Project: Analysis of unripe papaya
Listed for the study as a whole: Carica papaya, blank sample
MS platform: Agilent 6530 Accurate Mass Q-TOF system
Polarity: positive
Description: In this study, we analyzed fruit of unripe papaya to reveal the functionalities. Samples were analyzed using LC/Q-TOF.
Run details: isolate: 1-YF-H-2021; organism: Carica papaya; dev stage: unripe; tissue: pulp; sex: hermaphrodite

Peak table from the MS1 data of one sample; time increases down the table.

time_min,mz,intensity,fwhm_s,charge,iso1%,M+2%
24.23,271.175,1.4e3,3,-,-,-
24.27,263.113,1.3e3,1,-,-,-
24.28,256.153,3.7e3,5,-,-,-
24.29,307.101,3.8e3,7,1,26,-
24.29,240.253,1.5e3,4,-,-,-
24.30,105.033,1.7e3,7,-,-,-
24.30,158.968,1.4e3,25,-,-,-
24.31,57.034,1.4e3,4,-,-,-
24.31,118.093,2.6e3,7,-,-,-
24.31,323.079,1.6e3,6,-,-,-
24.41,252.159,1.6e3,2,-,-,-
24.42,198.939,1.3e3,17,-,-,-
24.46,199.179,2.2e3,5,-,-,-
24.48,111.010,2.1e3,84,-,-,-
24.50,182.971,1.3e3,6,-,-,-
24.53,182.967,1.3e3,2,-,-,-
24.58,168.049,2.8e3,50,-,-,-
24.60,277.085,1.9e3,9,-,-,-
24.66,225.195,2.2e3,4,-,-,-
24.70,286.271,1.9e3,4,-,-,-
24.73,175.147,1.3e3,7,-,-,-
24.75,193.156,1.7e3,13,-,-,-
24.75,171.148,1.3e3,61,-,-,-
24.76,250.177,3.6e3,13,-,-,-
24.76,270.171,1.8e3,4,-,-,-
24.76,277.085,1.6e3,4,-,-,-
24.76,211.167,1.4e3,1,-,-,-
24.77,182.969,1.5e3,15,-,-,-
24.78,301.284,3.8e3,5,1,21,-
24.78,107.070,1.4e3,14,-,-,-
24.81,266.151,2.0e3,14,-,-,-
24.81,198.939,1.4e3,31,-,-,-
24.82,277.083,1.7e3,6,-,-,-
24.83,152.037,1.7e3,14,-,-,-
24.83,182.971,1.4e3,7,-,-,-
24.84,270.167,1.6e3,2,-,-,-
24.87,193.152,1.5e3,3,-,-,-
24.88,230.246,4.1e3,5,1,19,-
24.94,270.169,1.5e3,6,-,-,-
24.94,182.968,1.5e3,5,-,-,-
24.96,277.083,1.5e3,12,-,-,-
24.97,254.140,1.9e3,6,-,-,-
24.99,164.078,2.0e3,14,-,-,-
24.99,223.988,2.0e3,29,-,-,-
25.01,238.117,1.3e3,2,-,-,-
25.02,270.169,1.6e3,5,-,-,-
25.03,164.078,2.0e3,6,-,-,-
25.05,128.023,1.4e3,6,-,-,-
25.07,182.967,1.7e3,4,-,-,-
25.07,270.172,1.3e3,2,-,-,-
25.09,240.130,1.9e3,6,-,-,-
25.10,205.147,1.7e3,2,-,-,-
25.11,158.970,1.3e3,1,-,-,-
25.12,228.194,3.1e3,28,-,-,-
25.12,277.083,1.5e3,3,-,-,-
25.12,182.969,1.3e3,2,-,-,-
25.13,240.129,1.8e3,2,-,-,-
25.15,111.010,1.8e3,18,-,-,-
25.16,237.110,1.6e3,3,-,-,-
25.16,270.170,1.3e3,5,-,-,-
25.21,240.131,1.9e3,16,-,-,-
25.21,117.091,1.5e3,11,-,-,-
25.23,128.024,1.3e3,15,-,-,-
25.24,223.988,2.0e3,15,-,-,-
25.25,158.968,1.3e3,17,-,-,-
25.26,143.000,2.3e3,13,-,-,-
25.26,404.206,1.7e3,4,-,-,-
25.30,224.063,1.3e3,5,-,-,-
25.33,205.142,1.4e3,28,-,-,-
25.34,238.114,3.2e3,3,-,-,-
25.34,268.154,1.9e3,5,-,-,-
25.35,182.974,1.3e3,3,-,-,-
25.37,159.157,2.1e3,7,-,-,-
25.37,164.078,1.8e3,13,-,-,-
25.44,198.940,1.5e3,4,-,-,-
25.45,240.130,1.8e3,16,-,-,-
25.45,111.010,1.9e3,36,-,-,-
25.46,184.134,1.7e3,2,-,-,-
25.49,184.132,2.3e3,4,-,-,-
25.53,223.986,1.9e3,4,-,-,-
25.53,117.091,1.4e3,25,-,-,-
25.56,182.968,1.3e3,11,-,-,-
25.58,158.968,1.3e3,13,-,-,-
25.59,288.286,1.7e3,4,-,-,-
25.62,200.237,2.1e3,6,-,-,-
25.65,302.267,1.5e3,5,-,-,-
25.65,128.023,1.3e3,35,-,-,-
25.66,223.987,1.8e3,6,-,-,-
25.66,152.036,1.3e3,6,-,-,-
25.69,168.049,3.0e3,50,-,-,-
25.70,267.193,2.9e3,7,1,22,-
25.70,171.144,1.5e3,2,-,-,-
25.70,182.965,1.5e3,1,-,-,-
25.74,171.146,1.4e3,11,-,-,-
25.75,237.110,1.7e3,3,-,-,-
25.77,270.169,1.3e3,24,-,-,-
25.78,240.129,1.5e3,3,-,-,-
25.79,237.113,1.3e3,2,-,-,-
25.80,258.241,3.2e3,4,-,-,-
25.88,228.195,1.9e3,10,-,-,-
25.89,387.178,2.2e3,7,-,-,-
25.89,240.130,1.3e3,5,-,-,-
25.91,171.149,1.3e3,1,-,-,-
25.92,59.050,1.5e3,10,-,-,-
25.94,240.132,1.5e3,2,-,-,-
25.94,97.968,1.4e3,18,-,-,-
25.97,225.194,2.4e3,6,-,-,-
25.99,111.010,1.5e3,6,-,-,-
26.02,228.194,1.8e3,9,-,-,-
26.03,198.938,1.3e3,10,-,-,-
26.04,171.148,1.3e3,9,-,-,-
26.09,455.152,2.2e3,5,-,-,-
26.09,514.244,2.7e3,8,1,27,-
26.09,420.226,2.4e3,6,-,-,-
26.10,795.329,2.0e3,4,-,-,-
26.10,488.259,2.0e3,5,-,-,-
26.10,370.170,1.6e3,6,-,-,-
26.10,811.303,1.3e3,4,-,-,-
26.10,430.202,2.2e3,7,-,-,-
26.10,205.078,2.0e3,5,-,-,-
26.11,790.374,2.4e3,4,-,-,-
26.11,147.065,2.3e3,6,-,-,-
26.11,59.057,1.3e3,6,-,-,-
26.11,129.053,2.2e3,6,-,-,-
26.11,410.163,3.9e3,7,-,-,-
26.11,447.238,1.7e3,6,-,-,-
26.12,427.135,3.1e3,6,1,32,-
26.13,433.236,1.6e3,7,-,-,-
26.16,111.010,1.7e3,6,-,-,-
26.19,110.999,1.6e3,4,-,-,-
26.19,127.012,3.5e3,5,-,-,-
26.19,240.131,1.4e3,3,-,-,-
26.20,141.945,3.4e3,4,-,-,-
26.20,171.132,1.3e3,4,-,-,-
26.22,219.155,1.7e3,3,-,-,-
26.22,111.997,1.5e3,3,-,-,-
26.23,228.174,1.4e3,2,-,-,-
26.24,125.974,3.0e3,5,-,-,-
26.25,168.035,2.1e3,4,-,-,-
26.25,84.952,2.2e3,5,-,-,-
26.27,204.137,2.5e3,3,-,-,-
26.27,228.193,1.4e3,2,-,-,-
26.28,172.168,2.7e3,4,-,-,-
26.31,182.973,1.3e3,2,-,-,-
26.31,125.986,3.2e3,125,-,-,-
26.33,143.000,1.9e3,5,-,-,-
26.33,240.132,1.3e3,5,-,-,-
26.34,141.957,3.6e3,28,-,-,-
26.34,111.010,1.9e3,36,-,-,-
26.35,418.219,1.8e3,6,-,-,-
26.35,143.002,1.6e3,4,-,-,-
26.35,270.170,1.3e3,9,-,-,-
26.36,171.147,1.3e3,6,-,-,-
26.37,223.988,1.9e3,13,-,-,-
26.37,388.180,1.6e3,4,-,-,-
26.41,228.266,3.2e3,7,-,-,-
26.43,182.968,1.3e3,8,-,-,-
26.43,371.325,3.1e3,5,-,-,-
26.43,171.147,1.5e3,8,-,-,-
26.45,228.269,1.6e3,1,-,-,-
26.45,205.136,1.4e3,1,-,-,-
26.47,143.000,1.8e3,7,-,-,-
26.48,112.006,1.8e3,16,-,-,-
26.49,111.007,1.5e3,2,-,-,-
26.49,228.190,1.5e3,3,-,-,-
26.49,228.265,1.3e3,3,-,-,-
26.49,205.139,1.5e3,2,-,-,-
26.53,168.049,2.5e3,20,-,-,-
26.54,59.051,1.3e3,19,-,-,-
26.55,84.955,2.1e3,3,-,-,-
26.56,242.282,1.7e3,5,-,-,-
26.56,418.220,2.7e3,5,1,33,-
26.62,118.086,1.3e3,5,-,-,-
26.64,228.193,1.8e3,4,-,-,-
26.66,330.262,2.0e3,4,-,-,-
26.67,230.246,1.9e3,6,-,-,-
26.67,171.147,1.5e3,23,-,-,-
26.68,223.988,1.7e3,17,-,-,-
26.69,228.196,1.5e3,1,-,-,-
26.71,228.193,1.4e3,1,-,-,-
26.73,143.000,1.8e3,24,-,-,-
26.73,59.051,1.3e3,6,-,-,-
26.75,230.248,1.7e3,5,-,-,-
26.76,112.006,1.9e3,27,-,-,-
26.77,141.958,3.4e3,95,-,-,-
26.80,228.194,1.7e3,10,-,-,-
26.81,240.133,1.3e3,4,-,-,-
26.82,223.989,1.6e3,3,-,-,-
26.84,230.246,1.3e3,12,-,-,-
26.86,261.109,3.1e3,8,1,24,-
26.87,223.987,1.9e3,4,1,23,-
26.89,163.131,4.2e3,25,1,12,-
26.90,223.989,1.4e3,2,-,-,-
26.94,223.988,1.7e3,3,-,-,-
26.96,425.139,1.8e3,2,-,-,-
26.97,178.056,1.7e3,5,-,-,-
27.00,168.049,2.6e3,30,-,-,-
27.00,84.960,2.5e3,102,-,-,-
27.00,270.167,1.2e3,2,-,-,-
27.01,261.109,3.1e3,2,-,-,-
27.01,418.220,3.0e3,2,1,34,-
27.01,404.205,2.4e3,5,-,-,-
27.01,418.229,2.8e3,2,-,-,-
27.01,223.986,1.6e3,3,-,-,-
27.01,409.160,1.4e3,2,-,-,-
27.04,303.308,4.0e3,5,-,-,-
27.07,409.160,1.6e3,6,-,-,-
27.07,117.091,1.3e3,16,-,-,-
27.11,249.185,1.6e3,7,-,-,-
27.11,261.108,2.8e3,6,-,-,-
27.12,111.010,2.0e3,30,-,-,-
27.12,640.341,1.8e3,9,-,-,-
27.12,107.070,1.4e3,8,-,-,-
27.13,228.193,1.8e3,16,-,-,-
27.14,168.051,2.2e3,1,-,-,-
27.14,182.968,1.3e3,11,-,-,-
27.16,251.000,1.9e3,2,-,-,-
27.17,258.277,3.6e3,5,1,26,-
27.19,127.023,3.9e3,73,-,-,-
27.19,250.998,2.8e3,5,-,-,-
27.19,223.987,1.7e3,10,-,-,-
27.19,230.246,1.3e3,7,-,-,-
27.20,228.196,1.5e3,9,-,-,-
27.22,330.012,1.4e3,3,-,-,-
27.23,330.006,1.5e3,7,-,-,-
27.23,252.995,1.4e3,1,-,-,-
27.33,152.037,1.3e3,3,-,-,-
27.36,168.049,2.5e3,32,-,-,-
27.36,330.999,1.6e3,3,-,-,-
27.37,228.197,1.5e3,2,-,-,-
27.37,209.059,1.4e3,5,-,-,-
27.43,261.109,3.3e3,35,-,-,-
27.43,223.987,2.0e3,13,-,-,-
27.45,168.052,2.2e3,4,-,-,-
27.45,327.014,1.3e3,2,-,-,-
27.46,128.024,1.4e3,46,-,-,-
27.48,143.000,2.0e3,46,-,-,-
27.48,111.010,1.8e3,11,-,-,-
27.50,252.122,1.5e3,7,-,-,-
27.50,127.023,3.8e3,124,-,-,-
27.50,171.147,1.6e3,29,-,-,-
27.50,117.091,1.3e3,12,-,-,-
27.51,393.284,3.8e3,5,1,26,-
27.52,223.987,1.6e3,10,-,-,-
27.54,112.007,1.4e3,6,-,-,-
27.55,256.225,1.8e3,9,-,-,-
27.55,59.051,1.3e3,15,-,-,-
27.58,228.194,1.5e3,16,-,-,-
27.59,89.059,1.5e3,4,-,-,-
27.60,59.053,1.4e3,10,-,-,-
27.61,241.178,1.4e3,3,-,-,-
27.62,318.190,2.2e3,9,-,-,-
27.63,250.237,1.3e3,2,-,-,-
27.67,228.194,1.5e3,4,-,-,-
27.68,114.091,2.0e3,27,-,-,-
27.68,171.149,1.4e3,11,-,-,-
27.72,119.085,1.7e3,5,-,-,-
27.72,521.344,1.4e3,3,-,-,-
27.72,473.263,2.9e3,2,-,-,-
27.74,474.265,1.3e3,6,-,-,-
27.75,437.193,1.4e3,3,-,-,-
27.75,474.273,1.3e3,3,-,-,-
27.75,453.168,2.2e3,5,1,34,-
27.75,417.223,1.3e3,1,-,-,-
27.76,112.007,1.6e3,20,-,-,-
27.77,143.001,1.6e3,15,-,-,-
27.78,922.010,1.9e3,19,-,-,-
27.83,318.191,3.1e3,7,1,17,-
27.84,223.990,1.5e3,18,-,-,-
27.87,261.110,2.9e3,20,1,16,-
27.87,171.148,1.7e3,13,-,-,-
27.88,182.967,1.3e3,15,-,-,-
27.89,237.185,1.8e3,5,-,-,-
27.94,112.007,1.3e3,7,-,-,-
27.96,130.130,1.6e3,7,-,-,-
27.97,199.168,3.7e3,7,-,-,-
27.97,69.070,2.5e3,5,-,-,-
27.97,285.153,2.8e3,1,-,-,-
27.97,111.010,1.5e3,23,-,-,-
27.98,387.182,1.6e3,3,-,-,-
27.98,301.132,1.3e3,4,-,-,-
27.99,387.177,2.4e3,3,-,-,-
28.01,223.988,1.4e3,11,-,-,-
28.03,194.119,2.0e3,2,-,-,-
28.03,285.159,1.3e3,2,-,-,-
28.05,228.194,1.6e3,18,-,-,-
28.15,112.006,1.7e3,35,-,-,-
28.16,128.022,1.4e3,11,-,-,-
28.17,143.000,2.1e3,19,-,-,-
28.19,261.111,2.9e3,8,-,-,-
28.23,151.034,3.9e3,127,-,-,-
28.24,171.147,1.6e3,15,-,-,-
28.24,117.091,1.3e3,10,-,-,-
28.31,171.148,1.4e3,4,-,-,-
28.34,261.108,3.0e3,110,-,-,-
28.35,59.051,1.4e3,4,-,-,-
28.38,111.010,1.7e3,24,-,-,-
28.39,168.049,2.4e3,107,-,-,-
28.39,223.987,1.5e3,26,-,-,-
28.40,142.999,1.6e3,4,-,-,-
28.45,59.051,1.3e3,2,-,-,-
28.47,496.335,1.9e3,5,-,-,-
28.47,258.276,2.9e3,6,-,-,-
28.47,205.150,1.3e3,5,-,-,-
28.48,172.096,1.3e3,9,-,-,-
28.53,217.178,1.6e3,1,-,-,-
28.55,143.000,1.4e3,11,-,-,-
28.56,228.194,1.7e3,32,-,-,-
28.58,112.119,2.3e3,6,-,-,-
28.60,129.126,1.7e3,9,-,-,-
28.60,217.178,3.2e3,6,-,-,-
28.60,301.130,1.3e3,6,-,-,-
28.61,223.987,1.5e3,7,-,-,-
28.62,782.564,1.7e3,26,-,-,-
28.68,171.146,1.6e3,21,-,-,-
28.75,237.110,1.6e3,6,-,-,-
28.76,163.037,2.0e3,6,-,-,-
28.79,152.036,1.3e3,10,-,-,-
28.84,112.006,1.4e3,11,-,-,-
28.86,532.345,2.3e3,6,-,-,-
28.86,399.355,2.2e3,5,-,-,-
28.86,353.266,1.4e3,4,-,-,-
28.86,537.300,1.4e3,3,1,35,-
28.86,172.097,1.3e3,10,-,-,-
28.86,497.340,3.9e3,5,-,-,-
28.87,228.196,1.3e3,1,-,-,-
28.88,223.986,1.6e3,12,-,-,-
28.89,189.111,1.5e3,6,-,-,-
28.90,129.054,2.5e3,6,-,-,-
28.90,59.052,1.3e3,26,-,-,-
28.91,171.146,1.9e3,12,-,-,-
28.91,111.042,1.7e3,6,-,-,-
28.91,225.090,1.6e3,7,-,-,-
28.92,171.100,3.9e3,6,-,-,-
28.92,195.101,2.0e3,2,-,-,-
28.92,280.260,1.4e3,3,-,-,-
28.93,195.105,1.7e3,8,-,-,-
28.95,215.162,1.6e3,6,-,-,-
28.95,221.120,1.4e3,3,-,-,-
28.96,111.009,1.4e3,8,-,-,-
28.97,172.099,1.5e3,4,-,-,-
28.99,302.232,1.5e3,1,-,-,-
29.03,302.230,1.6e3,5,-,-,-
29.09,143.000,1.3e3,15,-,-,-
29.12,302.230,1.6e3,11,-,-,-
29.14,237.184,1.4e3,2,-,-,-
29.16,237.182,1.6e3,4,-,-,-
29.19,332.117,2.6e3,6,-,-,-
29.19,353.210,1.4e3,6,-,-,-
29.20,315.091,2.0e3,5,-,-,-
29.20,224.063,1.3e3,5,-,-,-
29.21,281.050,1.6e3,4,-,-,-
29.23,522.355,1.7e3,7,-,-,-
29.25,277.213,1.7e3,7,-,-,-
29.25,414.223,1.6e3,2,-,-,-
29.26,199.168,1.8e3,47,-,-,-
29.26,414.227,1.8e3,6,-,-,-
29.29,277.209,1.6e3,2,-,-,-
29.31,537.377,3.0e3,6,2,67,-
29.33,221.117,4.0e3,6,-,-,-
29.34,172.097,1.3e3,7,-,-,-
29.38,515.865,3.3e3,6,2,43,-
29.41,59.051,1.3e3,4,-,-,-
29.44,286.308,2.0e3,4,-,-,-
29.44,758.564,1.9e3,51,-,-,-
29.47,280.261,2.3e3,5,-,-,-
29.47,783.568,1.6e3,24,-,-,-
29.49,435.247,1.4e3,10,-,-,-
29.50,253.177,2.1e3,5,-,-,-
29.50,112.006,1.5e3,24,-,-,-
29.51,253.181,2.4e3,3,-,-,-
29.58,472.340,1.9e3,8,-,-,-
29.62,107.070,1.3e3,43,-,-,-
29.63,228.194,1.7e3,37,-,-,-
29.64,172.095,1.4e3,8,-,-,-
29.66,493.349,1.3e3,3,-,-,-
29.68,219.193,3.9e3,3,1,20,-
29.68,236.220,1.8e3,6,-,-,-
29.69,428.315,1.3e3,1,-,-,-
29.70,922.010,2.5e3,4,-,-,-
29.71,228.198,1.4e3,1,-,-,-
29.72,493.356,1.5e3,7,-,-,-
29.73,419.307,1.4e3,4,-,-,-
29.74,836.596,1.7e3,7,1,57,-
29.74,418.803,1.7e3,3,-,-,-
29.74,450.336,1.4e3,3,-,-,-
29.75,304.298,1.3e3,2,-,-,-
29.76,149.059,4.1e3,5,-,-,-
29.76,428.317,2.5e3,6,-,-,-
29.76,284.187,2.4e3,6,-,-,-
29.76,197.096,1.8e3,4,-,-,-
29.76,418.800,1.8e3,4,-,-,-
29.77,471.840,1.3e3,5,2,51,-
29.79,304.300,1.3e3,4,-,-,-
29.80,793.573,1.4e3,2,-,-,-
29.81,149.057,1.6e3,3,-,-,-
29.82,284.184,1.3e3,3,-,-,-
29.82,228.195,1.7e3,8,-,-,-
29.84,793.568,1.8e3,5,1,31,-
29.84,270.170,1.3e3,8,-,-,-
